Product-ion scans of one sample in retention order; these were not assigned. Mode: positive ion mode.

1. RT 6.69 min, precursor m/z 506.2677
504.285, 100; 506.271, 65; 164.109, 6; 342.154, 4; 192.105, 4; 434.243, 3; 469.314, 3; 301.180, 3
195.097, 3; 478.282, 3; 112.076, 3; 360.421, 3; 136.072, 3; 467.363, 3; 405.257, 2; 123.855, 2
135.037, 2; 279.074, 2; 265.155, 2; 294.196, 2; 326.972, 2; 361.169, 2

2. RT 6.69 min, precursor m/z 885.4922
446.244, 100; 462.239, 40; 448.242, 30; 447.247, 26; 464.236, 13; 460.263, 11; 463.242, 10; 449.247, 6
461.261, 4; 465.237, 3; 450.243, 2

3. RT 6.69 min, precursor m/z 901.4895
462.237, 100; 464.236, 47; 463.240, 32; 460.260, 28; 465.242, 14; 461.261, 12; 447.240, 8; 446.238, 8
478.273, 8; 478.227, 7; 181.065, 5; 467.247, 5; 479.250, 5; 265.109, 4; 480.205, 4; 457.756, 4
268.989, 4; 448.244, 4; 460.066, 4; 479.218, 4; 179.153, 4; 215.143, 4

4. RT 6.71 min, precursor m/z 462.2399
462.239, 100; 460.259, 34; 204.061, 2; 419.207, 1; 264.086, 1; 365.196, 1; 320.909, 1; 375.270, 1
392.274, 1; 179.020, 1; 320.018, 1; 396.211, 1; 422.092, 1; 447.721, 1; 145.055, 1; 188.995, 1

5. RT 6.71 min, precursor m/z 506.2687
504.285, 100; 506.268, 77; 192.105, 9; 434.239, 5; 360.157, 5; 472.300, 4; 164.108, 4; 471.308, 3
342.153, 3; 359.394, 3; 423.737, 3; 398.273, 3; 478.297, 3; 486.302, 3; 330.237, 3; 371.156, 3
168.051, 3; 214.085, 3; 310.094, 3; 164.070, 3; 382.270, 3; 490.198, 3

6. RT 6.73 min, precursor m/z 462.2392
462.239, 100; 460.257, 46; 419.184, 2; 156.959, 2; 250.192, 2; 309.210, 2; 416.213, 1; 423.868, 1
259.153, 1; 456.921, 1; 147.087, 1; 384.691, 1; 460.719, 1; 269.985, 1; 201.082, 1; 208.048, 1
424.275, 1; 210.108, 1; 363.017, 1; 430.666, 1; 190.099, 1; 195.083, 1

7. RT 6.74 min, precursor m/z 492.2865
492.287, 100; 490.266, 20; 436.197, 7; 147.087, 6; 453.321, 6; 489.294, 6; 95.037, 6; 266.927, 6
365.200, 5; 136.116, 5; 230.043, 5; 219.086, 5; 365.135, 5; 415.446, 5; 457.347, 5; 401.161, 5
182.073, 5; 414.842, 5; 432.200, 5; 133.087, 4; 278.071, 4; 293.200, 4

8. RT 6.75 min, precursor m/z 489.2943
489.296, 100; 454.255, 80; 453.322, 76; 487.289, 67; 180.074, 61; 285.244, 58; 289.183, 56; 250.148, 55
443.839, 54; 335.191, 51; 341.210, 51; 384.158, 51; 251.143, 50; 312.126, 50; 199.041, 49; 286.102, 49
350.878, 49; 487.363, 49; 288.922, 48; 327.933, 48; 450.221, 47; 220.936, 44

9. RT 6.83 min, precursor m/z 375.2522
375.249, 100; 109.103, 11; 366.726, 10; 277.136, 10; 236.104, 9; 233.111, 8; 235.151, 8; 345.211, 8
356.097, 8; 208.910, 8; 261.068, 8; 323.699, 8; 343.231, 8; 132.986, 7; 314.895, 7; 355.166, 7
373.240, 7; 163.122, 7; 259.037, 7; 299.134, 7; 351.904, 7; 241.049, 7

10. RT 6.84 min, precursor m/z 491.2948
491.297, 100; 489.295, 17; 243.070, 11; 488.190, 11; 380.351, 10; 488.254, 10; 138.104, 10; 294.093, 10
365.139, 10; 292.049, 9; 456.270, 9; 352.232, 9; 447.228, 9; 184.206, 9; 210.059, 9; 239.097, 9
247.095, 9; 288.917, 9; 321.151, 9; 303.195, 9; 257.097, 8; 488.301, 8

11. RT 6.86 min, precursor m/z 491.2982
491.295, 100; 489.295, 8; 453.307, 6; 189.063, 4; 358.165, 4; 184.070, 4; 220.933, 4; 169.051, 4
320.150, 4; 313.185, 4; 109.107, 4; 275.271, 4; 460.223, 4; 228.113, 4; 235.132, 4; 387.259, 4
199.986, 3; 207.142, 3; 109.092, 3; 154.064, 3; 421.237, 3; 488.278, 3

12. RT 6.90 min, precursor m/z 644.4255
644.424, 100; 419.287, 16; 626.414, 15; 420.288, 10; 387.729, 8; 162.937, 8; 578.141, 8; 121.103, 8
131.025, 8; 627.409, 8; 155.086, 8; 288.926, 8; 417.229, 8; 315.139, 8; 323.219, 7; 385.179, 7
452.208, 7; 338.906, 7; 492.059, 7; 77.105, 7; 231.095, 7; 415.280, 7

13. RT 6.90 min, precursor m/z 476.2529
476.254, 100; 278.215, 14; 245.113, 10; 456.258, 9; 325.721, 9; 353.141, 9; 289.139, 8; 442.300, 8
165.095, 8; 474.297, 7; 162.097, 7; 338.932, 7; 389.192, 7; 410.261, 7; 172.083, 7; 217.003, 7
280.219, 7; 163.074, 7; 233.911, 7; 304.152, 7; 153.088, 7; 187.033, 7

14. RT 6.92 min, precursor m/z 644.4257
644.423, 100; 419.288, 43; 420.291, 18; 475.313, 15; 626.421, 8; 431.325, 7; 432.330, 6; 476.315, 6
279.195, 5; 289.146, 5; 641.858, 5; 402.274, 5; 270.973, 4; 567.332, 4; 191.102, 4; 521.190, 4
621.874, 4; 192.099, 4; 642.389, 4; 226.961, 4; 446.195, 4; 541.368, 4

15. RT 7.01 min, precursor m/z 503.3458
503.345, 100; 501.240, 7; 441.222, 6; 501.314, 4; 442.229, 4; 382.213, 4; 414.226, 3; 433.188, 3
230.167, 3; 301.188, 2; 178.129, 2; 181.056, 2; 305.698, 2; 232.057, 2; 198.146, 2; 381.201, 2
356.205, 2; 362.160, 2; 489.281, 2; 346.197, 2; 454.232, 2; 501.388, 2

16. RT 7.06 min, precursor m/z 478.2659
476.253, 100; 478.267, 99; 352.289, 17; 475.272, 9; 386.261, 7; 163.076, 6; 204.075, 5; 474.284, 5
223.123, 5; 363.222, 5; 327.130, 5; 95.052, 5; 267.180, 5; 366.285, 4; 154.094, 4; 219.210, 4
397.289, 4; 168.062, 4; 295.152, 4; 412.256, 4; 409.257, 4; 476.191, 4

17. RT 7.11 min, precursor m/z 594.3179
422.207, 100; 424.205, 41; 423.209, 32; 594.315, 28; 460.266, 25; 558.339, 16; 425.206, 13; 461.271, 9
559.345, 7; 492.285, 6; 464.217, 6; 480.213, 4; 495.234, 4; 358.239, 4; 466.217, 4; 352.088, 4
278.210, 4; 388.252, 3; 428.239, 3; 496.239, 3; 479.234, 3; 386.229, 3

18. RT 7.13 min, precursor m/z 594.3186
422.208, 100; 424.206, 30; 594.316, 23; 423.211, 19; 460.266, 16; 558.340, 12; 425.206, 7; 461.272, 4
559.342, 3; 495.234, 3; 478.234, 3; 386.231, 3; 464.215, 3; 496.243, 3; 388.247, 3; 394.212, 2

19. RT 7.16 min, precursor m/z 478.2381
476.255, 100; 478.239, 96; 408.242, 19; 352.286, 14; 386.273, 11; 418.180, 10; 278.273, 9; 244.101, 9
193.093, 9; 256.268, 9; 377.214, 9; 446.425, 9; 333.230, 8; 354.184, 8; 153.113, 8; 237.114, 8
322.143, 8; 348.144, 8; 147.019, 7; 280.139, 7; 360.882, 7; 363.218, 7

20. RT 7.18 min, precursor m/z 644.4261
644.425, 100; 419.287, 17; 431.323, 14; 475.314, 6; 420.290, 5; 432.328, 4; 626.414, 3; 476.316, 2
421.293, 2; 226.952, 1; 627.424, 1; 346.237, 1; 477.325, 1; 433.324, 1; 364.263, 1; 292.012, 1
353.141, 1; 608.391, 1; 610.341, 1; 181.183, 1; 184.009, 1; 279.197, 1

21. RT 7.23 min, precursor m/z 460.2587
460.259, 100; 426.217, 26; 427.225, 17; 458.241, 15; 425.232, 15; 235.083, 13; 457.252, 11; 158.061, 9
131.091, 9; 428.245, 8; 333.179, 8; 371.194, 8; 119.085, 8; 135.057, 7; 173.907, 7; 331.144, 7
385.182, 7; 187.112, 7; 138.066, 7; 189.167, 7; 234.077, 7; 278.203, 7

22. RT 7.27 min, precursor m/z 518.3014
518.302, 100; 452.082, 5; 359.662, 4; 355.193, 4; 322.158, 4; 514.588, 3; 221.061, 3; 301.182, 3
432.068, 3; 289.183, 3; 220.937, 3; 209.135, 3; 280.092, 3; 496.216, 3; 278.215, 3; 287.160, 3
493.198, 3; 422.231, 3; 516.305, 3; 176.106, 3; 190.132, 3; 414.960, 3

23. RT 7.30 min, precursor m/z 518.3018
518.299, 100; 293.203, 5; 451.253, 5; 163.148, 5; 135.120, 5; 243.943, 5; 232.113, 4; 453.386, 4
180.028, 4; 237.129, 4; 385.206, 4; 224.080, 4; 234.118, 4; 226.976, 4; 257.158, 4; 485.303, 4
384.157, 4; 385.171, 4; 443.278, 4; 163.074, 4; 340.024, 4; 357.187, 4

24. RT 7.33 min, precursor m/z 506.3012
506.302, 100; 293.205, 5; 235.134, 3; 470.322, 3; 165.101, 2; 192.107, 2; 288.936, 2; 366.212, 2
467.359, 2; 494.790, 2; 355.204, 2; 457.236, 2; 462.018, 2; 336.303, 2; 504.348, 2; 344.264, 2
462.921, 2; 438.536, 2; 207.080, 2; 372.188, 2; 441.163, 2; 470.401, 2

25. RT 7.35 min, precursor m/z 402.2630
182.079, 100; 236.163, 36; 402.262, 32; 208.095, 20; 303.183, 15; 189.088, 14; 304.187, 9; 183.083, 9
237.167, 9; 399.308, 8; 138.087, 8; 335.169, 8; 243.169, 8; 286.175, 7; 400.315, 6; 226.106, 4
139.001, 4; 178.163, 4; 238.166, 4; 136.073, 4; 209.101, 4; 210.102, 4

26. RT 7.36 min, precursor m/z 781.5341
402.261, 100; 182.079, 49; 403.266, 24; 236.162, 23; 303.175, 7; 208.095, 7; 286.168, 6; 169.070, 6
137.079, 6; 304.185, 5; 404.268, 5; 184.081, 4; 189.088, 4; 230.152, 4; 138.093, 4; 406.334, 4
621.476, 3; 181.185, 3; 108.062, 3; 617.395, 3; 243.180, 3; 389.238, 3

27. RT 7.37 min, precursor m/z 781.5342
402.262, 100; 182.078, 42; 403.265, 29; 208.093, 22; 303.182, 12; 236.162, 12; 304.188, 10; 404.270, 10
137.084, 5; 412.228, 5; 456.279, 5; 188.079, 5; 263.056, 5; 122.057, 5; 194.081, 5; 209.094, 5
480.832, 5; 172.112, 4; 179.091, 4; 247.126, 4; 417.236, 4; 543.306, 4

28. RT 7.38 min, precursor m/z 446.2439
446.244, 100; 443.334, 37; 444.330, 14; 212.959, 11; 382.018, 10; 424.199, 10; 261.181, 9; 262.076, 9
311.177, 9; 155.069, 9; 307.123, 9; 424.228, 9; 323.158, 9; 214.084, 8; 309.260, 8; 401.843, 8
435.183, 8; 379.227, 7; 174.028, 7; 212.092, 7; 325.229, 7; 355.177, 7

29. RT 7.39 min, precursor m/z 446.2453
446.243, 100; 443.338, 26; 444.339, 7; 243.952, 6; 335.182, 6; 341.244, 6; 111.118, 5; 189.041, 5
350.204, 5; 209.040, 5; 413.247, 5; 299.757, 5; 159.114, 4; 210.079, 4; 315.171, 4; 334.244, 4
337.234, 4; 218.909, 4; 265.093, 4; 310.939, 4; 386.703, 4; 443.294, 4

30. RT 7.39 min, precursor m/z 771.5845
402.262, 100; 236.161, 32; 182.079, 28; 403.266, 15; 304.187, 12; 183.083, 10; 392.318, 10; 303.180, 9
237.164, 8; 286.177, 8; 226.954, 8; 324.021, 6; 586.650, 6; 404.303, 6; 336.170, 6; 398.869, 6
189.088, 5; 335.165, 5; 211.148, 5; 417.180, 5; 401.922, 5; 183.113, 5

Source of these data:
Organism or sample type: Cyanobacteria
Mass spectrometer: maXis
Preparation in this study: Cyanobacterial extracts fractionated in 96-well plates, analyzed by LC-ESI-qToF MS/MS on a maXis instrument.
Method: LC-ESI-qToF MS/MS, maXis
Dataset: Cyanobacteria
Accession: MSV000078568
